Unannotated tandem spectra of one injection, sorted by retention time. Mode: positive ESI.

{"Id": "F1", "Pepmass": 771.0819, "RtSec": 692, "mz": [769.4769, 702.8548, 634.8745, 566.8881, 499.9102, 498.9013, 495.8961, 431.9263, 430.9111, 362.9254, 311.3080, 226.9528, 158.9635, 108.0824], "I": [142, 147, 332, 474, 142, 628, 147, 161, 580, 344, 144, 999, 407, 142]}

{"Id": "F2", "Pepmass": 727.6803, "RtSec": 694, "mz": [700.5178, 685.4402, 661.4506, 657.3466, 474.9416, 447.8905, 317.1086, 301.1784, 272.1557, 271.0768, 252.8699, 226.9522, 158.9624, 135.0064], "I": [484, 838, 585, 535, 474, 515, 474, 797, 484, 484, 545, 646, 999, 585]}

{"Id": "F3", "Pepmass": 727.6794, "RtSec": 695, "mz": [725.5270, 725.4503, 713.4677, 699.0063, 686.4378, 685.4355, 523.7553, 522.8253, 494.5477, 488.8958, 457.9294, 431.9034, 252.8723, 226.9490], "I": [830, 788, 718, 690, 872, 999, 690, 901, 816, 690, 690, 704, 802, 985]}

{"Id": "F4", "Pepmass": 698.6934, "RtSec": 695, "mz": [697.1697, 697.0890, 696.7468, 696.5098, 651.6459, 566.8854, 498.8974, 431.9127, 430.9112, 362.9292, 357.1558, 226.9522, 225.9889, 158.9675], "I": [124, 142, 133, 144, 122, 193, 249, 180, 451, 229, 135, 999, 124, 246]}

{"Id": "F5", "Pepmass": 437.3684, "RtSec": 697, "mz": [435.2908, 435.2212, 397.4218, 389.8522, 388.8550, 371.1682, 359.1516, 357.1559, 320.8643, 312.2867, 304.9695, 213.0983, 184.8868, 141.0959], "I": [517, 470, 541, 482, 611, 740, 447, 541, 740, 541, 552, 505, 999, 564]}

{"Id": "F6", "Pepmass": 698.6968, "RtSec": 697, "mz": [696.6340, 634.8702, 566.8915, 498.9001, 430.9084, 362.9265, 311.2976, 265.2444, 261.2769, 227.9601, 226.9525, 158.9660, 150.1345, 137.1160], "I": [116, 114, 234, 146, 486, 251, 230, 131, 118, 188, 999, 196, 116, 152]}

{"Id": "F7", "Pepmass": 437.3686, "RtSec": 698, "mz": [435.2288, 435.1484, 434.2832, 434.2400, 388.8717, 372.1640, 371.1591, 361.1916, 320.8573, 299.9957, 267.1604, 189.8266, 184.8891, 168.0981], "I": [999, 702, 640, 765, 656, 609, 749, 593, 578, 609, 640, 656, 671, 749]}

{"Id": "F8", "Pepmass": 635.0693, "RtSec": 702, "mz": [633.4280, 633.3066, 633.1106, 632.1035, 569.3153, 563.5134, 521.3135, 431.9151, 430.9137, 363.9200, 362.9240, 311.2999, 226.9509, 158.9622], "I": [428, 132, 288, 291, 272, 153, 184, 210, 571, 135, 846, 145, 991, 999]}

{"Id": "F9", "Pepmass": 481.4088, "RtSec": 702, "mz": [478.5161, 474.2906, 462.4865, 451.1759, 442.3022, 441.2934, 440.3965, 377.7454, 371.1464, 297.1480, 257.0391, 242.2805, 195.0091, 144.0727], "I": [149, 146, 136, 142, 175, 999, 136, 142, 139, 146, 136, 158, 146, 171]}

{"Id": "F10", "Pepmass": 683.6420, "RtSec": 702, "mz": [669.6210, 613.3220, 584.8526, 576.3363, 430.9014, 395.1379, 362.9305, 311.2993, 253.1336, 243.1453, 242.9282, 230.9329, 226.9532, 197.9878], "I": [500, 532, 554, 500, 500, 532, 565, 586, 500, 738, 510, 554, 999, 793]}

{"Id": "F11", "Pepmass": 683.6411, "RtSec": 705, "mz": [613.3395, 594.3708, 555.2835, 479.8886, 442.3115, 430.9109, 388.8356, 327.1931, 226.9520, 211.1279, 184.8968, 176.0685, 158.9635, 107.9682], "I": [585, 465, 465, 388, 370, 448, 396, 388, 999, 500, 439, 422, 767, 413]}

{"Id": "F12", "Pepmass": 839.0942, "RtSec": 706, "mz": [836.5320, 770.8447, 702.8649, 634.8745, 566.8866, 534.3521, 498.9024, 472.9434, 430.9126, 371.9053, 362.9282, 226.9515, 166.0631, 158.9621], "I": [95, 184, 173, 193, 242, 81, 91, 81, 170, 106, 138, 999, 80, 196]}

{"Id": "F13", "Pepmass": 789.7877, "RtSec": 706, "mz": [786.5890, 677.4220, 498.8927, 447.9103, 430.9043, 417.2874, 307.1495, 299.0956, 279.0869, 234.0774, 226.9751, 226.9478, 158.9670, 148.9372], "I": [204, 201, 211, 261, 242, 198, 185, 192, 999, 229, 302, 631, 220, 195]}

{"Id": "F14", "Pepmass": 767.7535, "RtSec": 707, "mz": [765.5458, 765.4953, 703.5023, 699.4894, 655.4012, 634.8799, 566.8876, 543.2610, 498.9040, 463.3029, 430.9172, 362.9306, 226.9519, 158.9616], "I": [92, 172, 88, 93, 144, 235, 192, 133, 189, 119, 352, 269, 999, 127]}

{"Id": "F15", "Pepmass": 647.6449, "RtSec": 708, "mz": [633.6357, 632.6378, 587.4492, 536.3341, 535.3226, 447.9070, 423.2077, 265.2740, 264.2679, 252.2745, 243.9423, 226.9508, 165.0684, 158.9662], "I": [383, 484, 182, 490, 434, 176, 213, 255, 999, 145, 249, 294, 179, 190]}

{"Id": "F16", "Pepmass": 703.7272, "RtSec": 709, "mz": [701.5630, 592.3867, 591.3853, 566.8881, 499.9105, 498.8986, 480.2686, 479.2677, 461.2700, 430.9164, 362.9263, 265.9609, 226.9515, 158.9624], "I": [100, 192, 681, 135, 156, 177, 110, 221, 84, 999, 352, 145, 621, 330]}

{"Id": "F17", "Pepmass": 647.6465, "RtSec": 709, "mz": [633.6366, 632.6277, 536.3306, 535.3265, 476.3205, 462.2508, 430.9141, 423.1938, 265.9653, 265.2733, 264.2717, 226.9463, 222.2328, 158.9658], "I": [351, 380, 221, 999, 195, 315, 261, 380, 195, 282, 362, 304, 195, 217]}

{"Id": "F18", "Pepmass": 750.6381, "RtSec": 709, "mz": [747.9349, 747.7281, 713.3914, 712.3858, 711.3779, 710.3796, 710.0912, 709.3813, 654.3199, 430.9127, 226.9550, 200.9637, 158.9645, 122.0939], "I": [52, 72, 106, 142, 444, 299, 57, 999, 59, 69, 117, 57, 101, 52]}

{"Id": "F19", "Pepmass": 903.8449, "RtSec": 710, "mz": [770.8589, 702.8676, 634.8847, 566.8903, 499.9424, 498.8905, 430.9180, 362.9271, 300.9879, 294.9471, 265.9641, 257.1156, 226.9505, 158.9615], "I": [216, 174, 150, 141, 125, 128, 202, 271, 105, 160, 215, 99, 999, 115]}

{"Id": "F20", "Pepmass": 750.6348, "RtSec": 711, "mz": [747.8480, 713.3715, 712.3829, 711.3782, 710.3785, 709.3769, 696.3365, 695.3539, 694.3337, 693.3402, 653.3082, 447.9008, 226.9534, 129.9839], "I": [50, 59, 237, 478, 364, 999, 50, 50, 85, 111, 51, 63, 98, 43]}

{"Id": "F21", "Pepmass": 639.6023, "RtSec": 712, "mz": [639.6118, 637.4296, 575.5184, 574.5191, 570.3229, 569.3185, 432.9264, 383.2052, 284.2703, 283.2604, 265.9626, 226.9518, 158.9601, 129.9910], "I": [890, 639, 599, 689, 760, 999, 599, 679, 599, 670, 829, 969, 760, 890]}

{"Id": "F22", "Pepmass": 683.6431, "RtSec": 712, "mz": [681.4653, 681.3717, 634.9240, 597.3225, 575.4241, 447.9162, 327.1827, 327.1451, 267.2253, 228.9663, 221.1432, 217.1229, 214.1223, 139.0662], "I": [999, 999, 645, 708, 632, 734, 620, 885, 898, 809, 708, 721, 658, 632]}

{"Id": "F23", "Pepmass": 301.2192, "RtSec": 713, "mz": [301.2167, 299.1993, 299.1105, 283.1827, 282.2827, 271.0869, 232.9759, 231.0908, 215.0521, 188.9897, 188.1334, 177.1078, 130.1589], "I": [651, 999, 529, 666, 651, 878, 969, 711, 590, 439, 666, 605, 893]}

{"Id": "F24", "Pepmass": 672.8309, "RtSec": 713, "mz": [670.5148, 670.4357, 537.9244, 498.8979, 469.9283, 439.2741, 430.9323, 401.9391, 379.8413, 265.9584, 226.9508, 204.0959, 197.9883, 122.0965], "I": [999, 598, 346, 412, 604, 384, 324, 670, 324, 774, 708, 527, 307, 609]}

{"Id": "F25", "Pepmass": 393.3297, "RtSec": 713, "mz": [391.2882, 391.1543, 391.0717, 345.1919, 334.2782, 333.2386, 284.2995, 259.1558, 243.9408, 226.9529, 215.0929, 158.9634, 149.0241, 83.9335], "I": [316, 278, 259, 278, 247, 284, 999, 240, 304, 272, 329, 335, 335, 360]}

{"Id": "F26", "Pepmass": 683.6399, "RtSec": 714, "mz": [681.4155, 667.5716, 599.3588, 519.3563, 498.9166, 436.9471, 430.9124, 264.2704, 259.1654, 243.9501, 186.0975, 184.9024, 158.9619, 99.0532], "I": [999, 734, 734, 764, 812, 858, 764, 827, 921, 734, 734, 827, 827, 718]}

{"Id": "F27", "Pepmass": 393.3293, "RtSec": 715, "mz": [391.2376, 375.1590, 359.2871, 303.1320, 295.2202, 294.9502, 255.9334, 226.9498, 223.9327, 204.0983, 176.0735, 171.0695, 161.1314, 158.9616], "I": [956, 591, 462, 580, 483, 558, 440, 505, 591, 655, 505, 633, 537, 999]}

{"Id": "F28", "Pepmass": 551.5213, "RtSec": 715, "mz": [549.3425, 548.3455, 535.5275, 535.2913, 534.5173, 531.5323, 516.5224, 494.5519, 482.2873, 418.9356, 363.1670, 306.3205, 265.2734, 264.2696], "I": [268, 229, 340, 229, 999, 221, 257, 288, 387, 221, 221, 383, 336, 470]}

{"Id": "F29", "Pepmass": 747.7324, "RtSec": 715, "mz": [712.3809, 711.3773, 710.3836, 709.3798], "I": [70, 250, 391, 999]}

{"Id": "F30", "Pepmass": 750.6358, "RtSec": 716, "mz": [748.5084, 747.4982, 713.3833, 712.3807, 711.3798, 710.3826, 709.3810, 693.3469], "I": [56, 124, 83, 275, 653, 490, 999, 75]}

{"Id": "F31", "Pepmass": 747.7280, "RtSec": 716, "mz": [712.3802, 711.3795, 710.3831, 709.3793, 693.3561, 653.3146, 251.0908], "I": [61, 290, 522, 999, 45, 40, 76]}

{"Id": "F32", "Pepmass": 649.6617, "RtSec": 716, "mz": [647.4505, 633.6422, 632.6292, 614.6177, 537.3358, 535.3173, 478.3147, 447.9060, 423.2054, 379.9153, 264.2701, 252.2655, 226.9533, 213.0773], "I": [943, 500, 939, 353, 404, 358, 368, 530, 343, 742, 999, 429, 409, 505]}

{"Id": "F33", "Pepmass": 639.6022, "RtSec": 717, "mz": [637.3933, 575.5294, 574.5132, 570.3336, 569.3137, 550.5956, 520.5807, 515.8747, 431.9204, 430.9079, 271.2111, 226.9543, 217.1196, 158.9679], "I": [315, 445, 999, 290, 330, 265, 250, 270, 250, 350, 245, 245, 355, 285]}

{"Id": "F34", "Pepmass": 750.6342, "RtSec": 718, "mz": [748.5053, 747.5025, 713.3861, 712.3820, 711.3801, 710.3838, 709.3806, 693.3486], "I": [45, 72, 65, 200, 547, 470, 999, 40]}

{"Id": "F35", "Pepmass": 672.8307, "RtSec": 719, "mz": [670.4156, 669.8228, 669.6010, 669.4559, 658.6427, 642.4046, 566.8788, 515.8828, 469.9148, 404.9079, 265.9630, 242.9223, 226.9532, 129.9846], "I": [328, 270, 251, 372, 280, 227, 294, 318, 241, 260, 565, 236, 999, 232]}

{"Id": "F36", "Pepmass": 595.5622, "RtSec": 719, "mz": [593.4449, 593.3813, 538.5981, 526.2786, 525.2872, 510.2953, 362.9218, 331.1732, 254.2939, 252.8758, 184.8957, 181.7852, 168.0076, 147.1292], "I": [504, 999, 640, 478, 948, 410, 991, 717, 444, 726, 777, 495, 529, 555]}

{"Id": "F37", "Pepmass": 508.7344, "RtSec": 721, "mz": [476.5349, 471.0981, 466.4930, 443.3256, 441.2987, 437.2497, 316.7866, 313.0580, 303.1364, 294.9477, 265.9585, 257.2760, 226.9521, 188.1034], "I": [704, 999, 943, 579, 647, 670, 590, 522, 511, 647, 522, 568, 920, 602]}

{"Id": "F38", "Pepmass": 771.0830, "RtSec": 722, "mz": [768.5050, 704.5056, 703.5075, 702.8535, 634.8718, 566.8873, 512.3526, 498.9018, 494.5699, 430.9107, 362.9273, 247.9194, 226.9510, 158.9645], "I": [80, 116, 242, 182, 285, 155, 109, 163, 90, 363, 307, 95, 999, 234]}

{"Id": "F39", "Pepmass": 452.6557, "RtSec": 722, "mz": [450.2652, 438.3255, 413.2713, 371.1631, 358.9566, 317.9211, 316.1568, 256.3108, 252.8846, 243.2859, 226.9598, 226.2649, 182.8939, 159.1604], "I": [817, 690, 999, 836, 708, 854, 745, 745, 690, 980, 962, 672, 727, 854]}

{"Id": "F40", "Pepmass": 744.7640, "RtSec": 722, "mz": [709.3796, 688.4888, 687.4747, 685.5178, 627.4536, 575.3622, 572.3898, 251.0917, 233.0794, 226.9523, 223.1017, 205.0856, 187.0779, 129.9850], "I": [999, 77, 72, 69, 95, 121, 89, 340, 146, 121, 85, 151, 95, 70]}

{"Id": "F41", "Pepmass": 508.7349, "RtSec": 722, "mz": [506.5648, 506.3041, 493.2449, 441.3026, 439.1508, 371.1686, 265.9621, 265.2679, 256.3016, 256.2719, 249.1176, 242.2783, 226.9538, 171.0650], "I": [648, 527, 516, 582, 669, 516, 549, 626, 582, 999, 648, 769, 944, 538]}

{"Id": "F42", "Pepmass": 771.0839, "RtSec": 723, "mz": [704.5375, 703.5006, 703.3760, 702.8809, 634.8743, 566.8788, 499.8997, 498.8990, 430.9132, 362.9296, 294.9384, 226.9521, 158.9617, 122.0969], "I": [169, 216, 112, 107, 183, 295, 113, 634, 374, 232, 157, 999, 230, 126]}

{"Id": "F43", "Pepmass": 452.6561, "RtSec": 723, "mz": [450.2734, 418.8677, 413.2549, 367.1299, 337.8458, 324.3567, 316.9142, 286.9857, 252.8844, 242.2874, 216.9237, 215.2536, 214.2448, 156.1400], "I": [532, 674, 545, 597, 999, 506, 545, 519, 753, 636, 960, 493, 636, 480]}

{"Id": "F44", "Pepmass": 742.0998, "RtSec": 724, "mz": [740.5663, 739.4973, 684.5137, 673.6224, 672.6217, 672.5536, 515.3356, 469.9199, 430.9164, 401.9429, 305.1684, 265.9633, 226.9509, 200.9513], "I": [427, 453, 953, 644, 887, 480, 539, 703, 427, 467, 493, 605, 999, 815]}

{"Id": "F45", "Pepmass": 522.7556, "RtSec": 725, "mz": [520.5822, 520.5267, 520.3234, 519.5224, 519.3093, 516.6918, 500.7873, 488.3367, 484.3700, 385.1879, 384.0318, 226.9509, 184.8859, 158.9715], "I": [927, 626, 915, 806, 650, 650, 626, 710, 710, 698, 638, 782, 999, 794]}

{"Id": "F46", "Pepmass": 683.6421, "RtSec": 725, "mz": [614.3779, 431.0680, 429.0866, 362.9289, 359.0289, 303.0209, 267.9958, 239.1009, 226.9606, 221.0817, 158.9659, 150.1257, 147.0685, 81.9274], "I": [379, 423, 729, 678, 561, 415, 415, 576, 744, 540, 999, 365, 459, 394]}

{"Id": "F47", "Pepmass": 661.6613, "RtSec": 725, "mz": [658.3611, 612.2412, 576.3758, 549.3346, 515.6973, 469.9151, 439.3070, 437.2118, 337.1389, 283.2520, 276.9584, 197.0816, 129.9837, 116.0573], "I": [473, 428, 455, 999, 526, 419, 455, 544, 473, 410, 437, 419, 464, 419]}

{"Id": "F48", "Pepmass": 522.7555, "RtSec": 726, "mz": [520.5807, 520.3178, 520.2836, 494.6537, 474.3283, 455.3091, 405.8316, 388.8519, 384.1871, 339.3558, 270.3188, 268.2950, 226.9644, 184.8879], "I": [999, 500, 474, 448, 482, 706, 405, 405, 456, 405, 508, 405, 500, 439]}

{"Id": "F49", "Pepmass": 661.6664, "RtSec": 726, "mz": [659.4785, 658.3633, 551.3459, 550.3365, 549.3444, 438.2190, 437.2142, 377.1957, 325.0910, 294.9460, 226.9507, 226.0690, 225.0776, 197.0776], "I": [260, 404, 298, 581, 999, 353, 265, 358, 483, 265, 539, 413, 335, 372]}

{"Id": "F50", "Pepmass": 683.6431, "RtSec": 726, "mz": [663.4500, 613.3237, 479.1243, 437.2319, 431.0777, 429.0794, 361.0457, 360.0382, 341.0105, 305.1507, 253.0684, 228.9591, 225.0709, 150.1267], "I": [999, 552, 431, 406, 431, 471, 455, 642, 633, 577, 552, 414, 633, 698]}

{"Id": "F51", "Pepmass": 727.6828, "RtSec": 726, "mz": [686.4268, 685.4372, 662.4621, 661.4531, 621.8580, 552.4297, 478.2885, 443.2811, 430.9050, 349.1830, 253.0665, 226.9535, 184.8880, 136.1155], "I": [641, 999, 287, 396, 119, 112, 112, 109, 114, 109, 121, 145, 121, 152]}

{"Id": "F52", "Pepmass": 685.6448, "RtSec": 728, "mz": [683.9373, 683.4316, 467.3406, 445.1017, 362.9253, 359.0077, 326.9980, 226.9505, 226.0753, 225.0712, 225.0444, 158.9660, 151.0817, 132.9839], "I": [126, 999, 199, 105, 167, 146, 112, 279, 122, 146, 103, 126, 105, 124]}

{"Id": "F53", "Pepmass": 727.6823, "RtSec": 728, "mz": [687.4390, 686.4370, 685.4345], "I": [131, 428, 999]}

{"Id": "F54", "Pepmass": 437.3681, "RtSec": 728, "mz": [435.2904, 435.2194, 435.1631, 434.2834, 373.1534, 367.0139, 324.9970, 320.8851, 300.9739, 270.8861, 226.9497, 214.9667, 144.1323, 116.0530], "I": [513, 567, 580, 905, 648, 473, 500, 661, 473, 594, 999, 689, 554, 527]}

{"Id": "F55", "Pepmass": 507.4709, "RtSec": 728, "mz": [505.2983, 504.8168, 499.8522, 499.3549, 442.2925, 441.2947, 437.2353, 341.2430, 337.1425, 333.9534, 270.3148, 171.0667, 135.0060, 110.0349], "I": [380, 316, 329, 322, 316, 419, 999, 335, 354, 335, 322, 335, 380, 322]}

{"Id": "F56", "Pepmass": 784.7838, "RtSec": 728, "mz": [781.6578, 781.5899, 781.5262, 728.4196, 663.4456, 498.9021, 447.9157, 362.9272, 226.9857, 226.9504, 158.9637, 123.0974, 122.0947, 108.0776], "I": [69, 95, 80, 64, 99, 76, 89, 110, 66, 368, 139, 157, 999, 62]}

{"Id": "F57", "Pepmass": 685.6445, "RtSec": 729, "mz": [683.6566, 683.5630, 683.4295, 682.7101, 682.4305, 566.8762, 498.2886, 429.0895, 401.9404, 362.9336, 337.1974, 254.8839, 226.9527, 151.0720], "I": [92, 102, 999, 94, 128, 100, 110, 132, 161, 145, 128, 100, 197, 165]}

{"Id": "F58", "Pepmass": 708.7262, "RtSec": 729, "mz": [665.4556, 664.4536, 663.4517, 609.4031, 608.3876, 607.3902, 553.3304, 552.3262, 551.3246, 496.2673, 495.2638, 440.2020, 439.2010, 226.9506], "I": [91, 394, 722, 91, 115, 273, 78, 323, 745, 313, 999, 178, 259, 78]}

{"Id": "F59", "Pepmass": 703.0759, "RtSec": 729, "mz": [701.3915, 663.4478, 607.3868, 591.3951, 551.3276, 499.8888, 498.8948, 495.2630, 439.2022, 430.9116, 362.9249, 345.1502, 226.9515, 158.9639], "I": [271, 585, 209, 131, 567, 131, 135, 406, 135, 561, 325, 175, 999, 565]}

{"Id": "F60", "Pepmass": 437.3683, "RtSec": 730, "mz": [435.2320, 434.2834, 395.9647, 366.2864, 355.1353, 352.1457, 347.1640, 301.1777, 300.9767, 288.1250, 275.2030, 232.8962, 197.9737, 188.9879], "I": [660, 697, 867, 697, 961, 754, 999, 679, 961, 660, 679, 811, 735, 905]}

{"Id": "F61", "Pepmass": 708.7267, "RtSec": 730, "mz": [665.4637, 664.4548, 663.4537, 608.3919, 607.3907, 553.3331, 552.3344, 551.3290, 497.2663, 496.2698, 495.2663, 440.2037, 439.2038, 383.1382], "I": [184, 518, 999, 113, 216, 49, 202, 534, 63, 323, 903, 64, 297, 65]}

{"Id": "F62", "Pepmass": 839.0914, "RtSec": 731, "mz": [771.5214, 770.8360, 702.8741, 566.8875, 430.9087, 364.1795, 362.9312, 328.1619, 318.1719, 226.9512, 175.1236, 174.0801, 173.0782, 158.9633], "I": [135, 154, 358, 331, 160, 118, 123, 143, 122, 494, 99, 148, 999, 171]}

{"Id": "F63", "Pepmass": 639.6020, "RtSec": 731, "mz": [636.3983, 605.2574, 569.3232, 283.2754, 243.0900, 232.9769, 227.9797, 227.9514, 226.0551, 225.0768, 197.0794, 161.0610, 158.9619, 147.1172], "I": [469, 489, 689, 879, 500, 469, 459, 779, 599, 789, 489, 749, 999, 479]}

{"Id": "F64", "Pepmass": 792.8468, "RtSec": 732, "mz": [790.5835, 727.4515, 685.4385, 463.7763, 463.2780, 443.2912, 336.9387, 265.9491, 226.9516, 216.9597, 200.1863, 136.1118, 131.1590, 130.1593], "I": [105, 157, 232, 367, 165, 135, 105, 103, 270, 103, 131, 999, 169, 695]}

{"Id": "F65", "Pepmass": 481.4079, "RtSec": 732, "mz": [479.2502, 442.2932, 441.2993, 411.3068, 359.1254, 346.9904, 317.0836, 301.1748, 291.1121, 273.0980, 217.1108, 158.9568, 127.1414], "I": [311, 655, 999, 430, 462, 419, 440, 376, 440, 462, 537, 408, 430]}

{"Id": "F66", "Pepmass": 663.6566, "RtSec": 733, "mz": [661.4621, 607.3904, 601.4379, 551.3278, 496.2717, 495.2671, 489.3150, 440.2070, 439.2022, 383.1430, 377.1910, 226.9551, 225.0753, 207.0641], "I": [999, 98, 76, 88, 166, 248, 82, 87, 232, 118, 59, 69, 219, 83]}

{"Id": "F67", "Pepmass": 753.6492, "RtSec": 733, "mz": [712.3745, 711.3822, 710.3770, 709.3791, 687.4505, 686.4352, 685.4338, 683.4450, 447.9041, 430.9039, 419.2545, 281.0000, 226.9523, 94.0634], "I": [165, 721, 505, 544, 200, 416, 999, 92, 93, 93, 120, 91, 91, 234]}

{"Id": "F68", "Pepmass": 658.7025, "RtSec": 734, "mz": [656.4895, 602.4262, 601.4398, 549.3362, 547.3718, 495.2632, 489.3102, 439.2053, 383.1397, 377.1917, 225.0770, 207.0630, 179.0665, 133.0611], "I": [252, 270, 569, 438, 324, 680, 664, 999, 353, 343, 734, 324, 561, 237]}

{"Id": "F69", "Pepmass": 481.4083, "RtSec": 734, "mz": [479.3176, 479.2734, 479.2356, 478.2901, 461.2651, 442.3117, 439.9878, 436.4474, 411.1775, 349.1805, 330.7476, 226.9561, 223.1416, 191.1855], "I": [830, 999, 914, 779, 948, 847, 931, 813, 728, 830, 762, 762, 745, 830]}

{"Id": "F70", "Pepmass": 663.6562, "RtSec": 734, "mz": [661.4629, 608.3952, 607.3892, 551.3303, 496.2713, 495.2662, 489.3170, 440.2050, 439.2016, 383.1384, 362.9271, 226.9549, 225.0758, 158.9608], "I": [999, 90, 320, 176, 177, 491, 93, 121, 368, 104, 115, 115, 146, 81]}

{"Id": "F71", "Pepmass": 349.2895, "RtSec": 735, "mz": [347.1674, 347.1297, 318.1653, 266.9488, 225.0272, 179.0859], "I": [659, 899, 999, 919, 879, 759]}

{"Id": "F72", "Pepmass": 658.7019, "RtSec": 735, "mz": [656.4994, 601.4506, 551.3340, 550.3578, 549.3374, 546.3726, 495.2650, 489.3174, 439.2067, 383.1327, 377.1945, 226.0804, 225.0762, 208.0718], "I": [385, 385, 618, 389, 463, 479, 999, 455, 712, 360, 450, 602, 938, 377]}

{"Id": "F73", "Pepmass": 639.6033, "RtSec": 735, "mz": [636.5540, 636.3281, 607.8790, 557.3723, 430.9330, 401.9436, 362.9213, 311.2914, 284.2585, 247.1364, 241.1952, 226.9608, 199.0956, 158.9619], "I": [475, 427, 533, 417, 601, 873, 475, 592, 446, 485, 504, 999, 436, 466]}

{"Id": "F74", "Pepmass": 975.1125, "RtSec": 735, "mz": [838.8445, 770.8489, 703.9030, 702.8638, 498.8914, 430.9147, 362.9324, 315.2239, 315.1059, 311.2578, 310.1363, 294.9425, 226.9515, 135.0042], "I": [154, 159, 137, 225, 152, 168, 492, 135, 596, 168, 137, 199, 999, 163]}

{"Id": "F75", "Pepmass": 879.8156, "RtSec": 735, "mz": [685.4278, 605.8913, 494.6016, 463.7904, 430.9143, 362.9219, 265.9599, 226.9525, 218.1086, 217.1579, 217.1053, 215.1227, 200.9500], "I": [42, 82, 41, 50, 52, 59, 64, 137, 175, 74, 999, 56, 63]}

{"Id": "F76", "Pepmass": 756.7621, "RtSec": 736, "mz": [753.4233, 696.5145, 686.4412, 685.4388, 644.4160, 584.3942, 472.2682, 362.9267, 320.1485, 274.1463, 256.1357, 228.1351, 226.9506, 94.0631], "I": [341, 658, 537, 999, 545, 487, 483, 770, 953, 345, 412, 350, 679, 691]}

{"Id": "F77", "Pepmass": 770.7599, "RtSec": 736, "mz": [702.8605, 685.4222, 634.8774, 566.8915, 498.9007, 494.5619, 441.2614, 430.9138, 362.9246, 265.9581, 226.9519, 158.9614, 109.0817, 108.0805], "I": [162, 173, 498, 246, 285, 114, 134, 178, 323, 178, 918, 219, 149, 999]}

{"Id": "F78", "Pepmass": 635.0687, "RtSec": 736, "mz": [633.4860, 633.4329, 591.2856, 578.4000, 569.3128, 498.8996, 430.9169, 430.8588, 362.9268, 294.9352, 265.9637, 226.9514, 158.9644, 90.9757], "I": [160, 147, 156, 135, 263, 227, 749, 140, 834, 144, 170, 999, 275, 215]}

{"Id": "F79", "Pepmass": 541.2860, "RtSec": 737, "mz": [539.3129, 538.5950, 458.9323, 453.1655, 417.1466, 406.4792, 401.9270, 330.9616, 204.0789, 184.8970, 161.0156, 158.9695, 157.1260, 108.0842], "I": [976, 999, 729, 576, 576, 811, 670, 658, 576, 588, 611, 623, 576, 611]}

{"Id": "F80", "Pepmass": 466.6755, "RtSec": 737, "mz": [464.7797, 464.5172, 464.3028, 464.2140, 463.7689, 463.2850, 395.1590, 378.2534, 330.1950, 275.1612, 265.9615, 226.9511, 208.1065, 158.9636], "I": [451, 601, 751, 486, 469, 531, 433, 371, 398, 407, 999, 592, 407, 548]}

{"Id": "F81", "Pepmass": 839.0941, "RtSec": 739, "mz": [771.4875, 770.8474, 702.8534, 634.8805, 567.9149, 567.8808, 566.8923, 432.9156, 430.9152, 362.9309, 351.2816, 227.9569, 226.9534, 158.9625], "I": [178, 137, 484, 219, 110, 118, 412, 176, 176, 149, 114, 126, 999, 298]}

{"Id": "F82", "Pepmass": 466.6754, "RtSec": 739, "mz": [464.7944, 464.3052, 463.7784, 463.4656, 463.2986, 420.1883, 418.9208, 270.1511, 265.9614, 243.1308, 226.9487, 155.1472, 129.9866, 127.0363], "I": [371, 780, 431, 394, 658, 379, 371, 363, 999, 356, 469, 371, 386, 401]}

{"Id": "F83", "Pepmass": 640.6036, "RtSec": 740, "mz": [638.6741, 576.8856, 558.2762, 504.7836, 362.9235, 343.2437, 337.1409, 313.1607, 311.3000, 288.1469, 283.2630, 273.1718, 226.9531, 201.0127], "I": [840, 522, 545, 534, 590, 568, 636, 545, 727, 579, 715, 579, 999, 556]}

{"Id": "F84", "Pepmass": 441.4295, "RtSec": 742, "mz": [439.5324, 439.2420, 432.9622, 401.3714, 399.2452, 382.7538, 371.1654, 318.0930, 275.1173, 261.8776, 226.9533, 180.1084, 144.1051, 129.9895], "I": [478, 999, 322, 220, 338, 285, 247, 220, 301, 242, 247, 252, 236, 247]}

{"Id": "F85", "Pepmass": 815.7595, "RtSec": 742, "mz": [813.7626, 749.5479, 745.6431, 719.8762, 589.5345, 494.5668, 489.9300, 466.5400, 449.1114, 336.9486, 226.9525, 197.9782, 150.1284, 135.0074], "I": [511, 376, 376, 368, 331, 421, 360, 376, 345, 345, 781, 406, 999, 338]}

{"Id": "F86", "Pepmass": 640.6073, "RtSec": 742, "mz": [604.9337, 569.3323, 553.2963, 497.3722, 414.1799, 283.2642, 243.9362, 226.9522, 214.9338, 185.1364, 131.1605, 123.1008, 122.0945, 110.0360], "I": [611, 870, 999, 705, 600, 588, 600, 705, 611, 729, 623, 623, 659, 670]}

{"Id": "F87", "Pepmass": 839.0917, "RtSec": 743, "mz": [771.4932, 770.8355, 703.8561, 702.8665, 634.8794, 566.8932, 498.9070, 469.9230, 430.9142, 362.9314, 294.9374, 265.9582, 226.9540, 158.9657], "I": [167, 162, 86, 410, 126, 352, 125, 92, 326, 214, 132, 105, 999, 189]}

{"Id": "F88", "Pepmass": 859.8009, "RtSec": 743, "mz": [690.9335, 634.8914, 583.8807, 498.8993, 495.5735, 494.5623, 456.8485, 441.2955, 430.9191, 362.9319, 270.9898, 265.9608, 243.9376, 226.9501], "I": [233, 260, 242, 273, 348, 264, 229, 422, 326, 255, 251, 387, 282, 999]}

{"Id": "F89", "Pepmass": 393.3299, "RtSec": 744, "mz": [391.2780, 391.2422, 391.1967, 391.1518, 391.1000, 365.9532, 350.2794, 290.2751, 281.9924, 265.9685, 227.1279, 226.9543, 158.9622, 149.0157], "I": [320, 343, 581, 276, 686, 328, 276, 306, 291, 276, 320, 887, 999, 298]}

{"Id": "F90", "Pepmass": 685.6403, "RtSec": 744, "mz": [683.4343, 600.5054, 597.3841, 489.1486, 430.9175, 379.9041, 359.0323, 355.0659, 311.3007, 267.9679, 226.9510, 200.9534, 159.9673, 158.1080], "I": [999, 99, 79, 82, 140, 90, 85, 80, 80, 87, 80, 152, 99, 79]}

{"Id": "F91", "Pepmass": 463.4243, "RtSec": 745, "mz": [393.2079, 362.9267, 270.3181, 257.0785, 242.2876, 239.0929, 228.9607, 226.9518, 223.0146, 214.2537, 206.9573, 161.0613, 158.9626, 133.0856], "I": [999, 369, 404, 329, 609, 308, 308, 739, 308, 301, 301, 349, 842, 335]}

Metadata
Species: Cyanobacteria
MS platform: maXis
Preparation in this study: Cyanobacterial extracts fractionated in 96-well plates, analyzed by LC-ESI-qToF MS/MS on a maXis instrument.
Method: LC-ESI-qToF MS/MS, maXis
Project: Cyanobacteria
